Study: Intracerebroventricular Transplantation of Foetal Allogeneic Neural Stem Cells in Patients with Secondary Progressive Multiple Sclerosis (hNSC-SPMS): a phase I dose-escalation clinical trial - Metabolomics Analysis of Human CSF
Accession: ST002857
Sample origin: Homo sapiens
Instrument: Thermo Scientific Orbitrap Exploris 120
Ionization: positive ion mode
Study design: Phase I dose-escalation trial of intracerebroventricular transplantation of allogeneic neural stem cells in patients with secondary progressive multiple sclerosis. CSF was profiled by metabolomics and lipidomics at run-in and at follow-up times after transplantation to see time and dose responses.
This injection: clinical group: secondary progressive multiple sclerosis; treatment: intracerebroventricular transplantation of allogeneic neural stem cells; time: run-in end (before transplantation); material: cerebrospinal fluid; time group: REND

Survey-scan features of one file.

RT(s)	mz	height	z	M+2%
133	201.1849	9.6e4	-	-
134	188.0921	7.7e5	-	-
134	114.0735	5.4e5	-	-
134	269.1722	3.2e5	-	-
134	407.7558	3.1e5	-	-
134	167.0554	2.2e5	-	-
134	149.0448	1.9e5	-	-
134	190.0714	1.1e5	-	-
134	797.5908	1.0e5	-	-
134	783.0689	8.8e4	-	-
134	821.5893	8.3e4	2	-
134	189.0917	6.7e4	-	-
134	433.2651	6.7e4	2	-
134	428.2692	5.2e4	-	-
134	179.1066	2.2e5	-	-
134	137.1326	2.0e5	-	-
134	305.1723	1.9e5	-	-
134	796.0769	1.8e5	-	-
134	810.0923	6.9e4	-	-
134	318.1912	1.2e5	-	-
134	333.0650	7.8e4	-	-
134	303.1204	7.3e4	-	-
134	301.1646	1.8e5	-	-
134	269.1384	1.5e5	-	-
134	411.2718	9.2e4	-	-
134	808.0771	7.2e4	-	-
134	183.9883	6.4e4	-	-
134	821.0850	5.9e4	-	-
135	113.0711	5.4e5	-	-
135	124.0871	4.0e5	-	-
135	256.2271	4.0e5	1	-
135	83.0605	3.4e5	-	-
135	278.2091	2.7e5	-	-
135	369.2612	2.1e5	-	-
135	329.2687	1.5e5	-	-
135	796.5815	1.5e5	-	-
135	353.2299	9.0e4	-	-
135	798.0933	8.7e4	-	-
135	451.2093	8.3e4	-	-
135	212.2009	4.8e5	-	-
135	290.2091	3.1e5	-	-
135	268.2271	2.9e5	-	-
135	255.1227	1.2e5	-	-
135	318.2404	3.9e5	1	-
135	99.0139	1.2e5	-	-
135	90.0085	7.4e4	-	-
135	327.1780	7.2e4	-	-
135	307.2243	5.6e4	-	-
136	278.2479	5.1e5	1	-
136	281.1384	2.5e5	-	-
136	505.0871	1.4e5	1	33
136	269.1748	5.1e5	-	-
136	286.2013	3.3e5	-	-
136	257.1149	2.3e5	-	-
136	235.1329	1.9e5	-	-
136	352.3211	9.9e4	-	-
136	298.0817	9.2e5	1	-
136	141.9587	9.0e5	-	-
136	224.0633	8.7e5	-	-
136	299.0618	7.6e5	-	-
136	288.2534	5.2e5	-	-
136	234.1619	4.5e5	1	-
136	834.5999	4.2e5	1	-
136	281.0510	3.3e5	-	-
136	159.9692	3.1e5	-	-
136	816.5884	2.8e5	1	-
136	322.0778	2.8e5	-	-
136	790.5729	2.2e5	1	-
136	806.5680	2.0e5	-	-
136	369.0123	1.6e5	-	-
136	315.0931	1.5e5	-	-
136	877.5742	1.5e5	1	-
136	198.1853	1.4e5	-	-
136	764.5563	1.3e5	-	-
136	186.9810	1.3e5	-	-
136	835.6672	1.1e5	1	-
136	304.8944	1.1e5	-	-
136	818.6052	1.1e5	1	-
136	766.5736	1.1e5	1	-
136	300.0609	1.1e5	-	-
136	792.5891	1.0e5	1	-
136	390.9944	9.9e4	-	-
136	780.5519	9.6e4	1	-
136	392.3137	9.5e4	-	-
136	753.5884	9.0e4	1	-
136	756.5518	8.5e4	-	-
136	138.9954	7.5e4	-	-
136	410.0156	7.4e4	-	-
136	139.9633	7.0e4	-	-
136	834.6538	6.4e4	-	-
136	139.9880	6.3e4	-	-
136	207.0324	6.0e4	-	-
136	800.5531	5.4e4	-	-
136	310.2358	5.3e4	-	-
136	768.5532	5.0e4	-	-
136	236.1104	7.2e5	-	-
136	307.2479	1.8e5	-	-
136	332.1196	1.5e5	-	-
136	339.0720	1.5e5	-	-
136	338.0737	1.4e5	-	-
136	87.0918	1.3e5	-	-
136	324.2745	1.1e5	-	-
136	373.2560	7.1e4	-	-
137	367.2456	4.4e5	1	-
137	249.1825	3.3e5	-	-
137	179.1543	2.1e5	-	-
137	227.2005	1.7e5	-	-
137	327.2530	1.7e5	-	-
137	771.5767	8.9e4	2	-
137	307.1881	7.4e4	-	-
137	345.2635	5.1e4	-	-
137	113.0711	6.6e5	-	-
137	124.0871	6.4e5	-	-
137	83.0605	3.9e5	-	-
137	285.2036	3.3e5	-	-
137	433.0474	1.3e5	-	-
137	129.1275	1.1e5	-	-
137	415.0367	1.0e5	-	-
137	252.1201	6.9e4	-	-
137	913.1980	6.4e4	1	36
137	402.3579	5.7e4	-	-
137	398.3408	5.0e4	-	-
137	299.2581	2.1e5	-	-
137	214.1260	2.1e5	-	-
137	281.2474	1.2e5	-	-
137	277.1773	1.1e5	-	-
137	264.0354	4.4e5	-	-
137	284.5486	1.9e5	-	-
137	324.3261	1.1e5	-	-
137	900.5710	9.4e4	1	-
137	210.1852	7.8e4	-	-
138	563.0901	7.8e5	1	24
138	186.1852	6.4e5	-	-
138	316.2248	6.1e5	1	-
138	294.2428	5.6e5	1	-
138	558.1348	4.5e5	-	-
138	850.5551	3.5e5	-	-
138	327.2143	3.4e5	1	-
138	391.0911	3.2e5	-	-
138	876.5706	3.1e5	-	-
138	195.1016	2.8e5	-	-
138	560.1314	1.7e5	-	-
138	523.0976	1.6e5	-	-
138	852.5614	5.3e4	-	-
138	350.3055	2.3e5	1	-
138	199.1693	1.9e5	-	-
138	111.1170	9.6e4	-	-
138	183.9883	5.4e4	-	-
138	182.0092	3.6e5	-	-
138	299.0617	2.6e5	-	-
138	225.0429	1.7e5	-	-
138	244.2272	9.9e4	-	-
138	322.0777	8.1e4	-	-
138	373.0806	5.6e4	-	-
138	300.0609	5.5e4	-	-
138	509.0741	2.1e5	1	-
138	491.0849	1.1e5	-	-
138	260.0182	8.2e4	-	-
139	315.0930	3.4e5	-	-
139	355.0699	2.5e5	1	20
139	595.1373	1.7e5	1	34
139	99.0138	1.4e5	-	-
139	317.2088	5.3e4	-	-
139	276.1594	7.2e5	-	-
139	644.1902	3.9e5	1	-
139	83.0605	3.5e5	-	-
139	473.0399	2.0e5	1	-
139	347.1829	1.6e5	-	-
139	451.0579	1.5e5	-	-
139	325.2010	1.4e5	-	-
139	649.1455	9.7e4	1	39
139	382.0713	6.0e4	-	-
139	468.0846	5.2e4	-	-
139	149.0233	5.1e4	-	-
139	693.1174	7.6e5	1	33
139	103.9555	4.1e5	-	-
139	485.1128	2.7e5	1	-
139	926.2494	1.7e5	1	70
139	463.1308	1.5e5	-	-
139	480.1576	5.9e4	-	-
140	628.1952	6.8e5	1	34
140	633.1506	6.6e5	1	33
140	289.1411	2.3e5	-	-
140	404.2772	1.8e5	-	-
140	186.1852	1.2e5	-	-
140	364.2846	9.4e4	-	-
140	427.0888	9.2e4	-	-
140	90.0085	8.2e4	-	-
140	282.2429	7.4e4	-	-
140	316.2248	4.8e5	-	-
140	357.0493	3.1e5	-	-
140	124.0870	3.1e5	-	-
140	931.2049	2.5e5	1	69
140	368.3160	1.5e5	-	-
140	87.0918	1.2e5	-	-
140	358.0483	5.8e4	-	-
140	359.0462	5.1e4	-	-
140	113.0711	3.9e5	-	-
140	332.3312	1.8e5	1	-
140	336.2509	4.9e4	-	-
